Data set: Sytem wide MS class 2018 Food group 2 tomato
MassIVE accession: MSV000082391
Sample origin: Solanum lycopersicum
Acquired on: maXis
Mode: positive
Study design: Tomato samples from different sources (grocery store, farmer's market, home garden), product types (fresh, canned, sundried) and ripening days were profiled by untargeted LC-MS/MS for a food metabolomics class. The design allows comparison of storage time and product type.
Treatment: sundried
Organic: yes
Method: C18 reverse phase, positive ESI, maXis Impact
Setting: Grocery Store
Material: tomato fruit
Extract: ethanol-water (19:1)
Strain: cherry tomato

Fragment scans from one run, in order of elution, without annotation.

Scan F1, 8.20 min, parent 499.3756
#1 (441.215,2)
#2 (497.279,9)
#3 (497.360,7)
#4 (499.376,100)

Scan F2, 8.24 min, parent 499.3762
#1 (497.280,3)
#2 (497.358,11)
#3 (499.376,100)

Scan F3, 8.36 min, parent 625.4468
#1 (475.993,3)
#2 (477.988,5)
#3 (540.006,14)
#4 (558.015,5)
#5 (622.028,100)
#6 (623.032,26)

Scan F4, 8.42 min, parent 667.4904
#1 (665.471,40)
#2 (667.494,100)

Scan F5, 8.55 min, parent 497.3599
#1 (495.338,5)
#2 (497.361,100)

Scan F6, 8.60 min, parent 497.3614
#1 (80.949,3)
#2 (495.344,4)
#3 (497.360,100)

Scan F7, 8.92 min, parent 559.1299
#1 (223.062,15)
#2 (224.070,5)
#3 (225.044,12)
#4 (226.045,10)
#5 (227.043,8)
#6 (268.998,6)
#7 (285.012,9)
#8 (286.010,9)
#9 (287.011,12)
#10 (299.061,8)
#11 (300.062,6)
#12 (301.061,17)
#13 (355.073,5)
#14 (356.067,9)
#15 (357.069,19)
#16 (358.066,9)
#17 (557.376,4)
#18 (559.133,100)

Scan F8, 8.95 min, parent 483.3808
#1 (481.269,3)
#2 (481.367,38)
#3 (483.381,100)

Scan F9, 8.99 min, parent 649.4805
#1 (483.380,4)
#2 (647.469,7)
#3 (649.479,100)

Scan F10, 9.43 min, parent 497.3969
#1 (497.396,100)

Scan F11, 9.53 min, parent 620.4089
#1 (204.975,5)
#2 (248.981,4)
#3 (267.940,5)
#4 (287.945,5)
#5 (289.943,6)
#6 (290.923,4)
#7 (331.961,6)
#8 (351.961,6)
#9 (391.975,4)
#10 (393.968,17)
#11 (413.979,20)
#12 (415.977,12)
#13 (455.989,20)
#14 (457.987,4)
#15 (475.994,20)
#16 (476.999,4)
#17 (477.990,28)
#18 (494.006,4)
#19 (540.005,100)
#20 (541.009,12)
#21 (558.020,38)
#22 (620.408,19)

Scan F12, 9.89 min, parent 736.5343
#1 (242.845,3)
#2 (736.535,100)
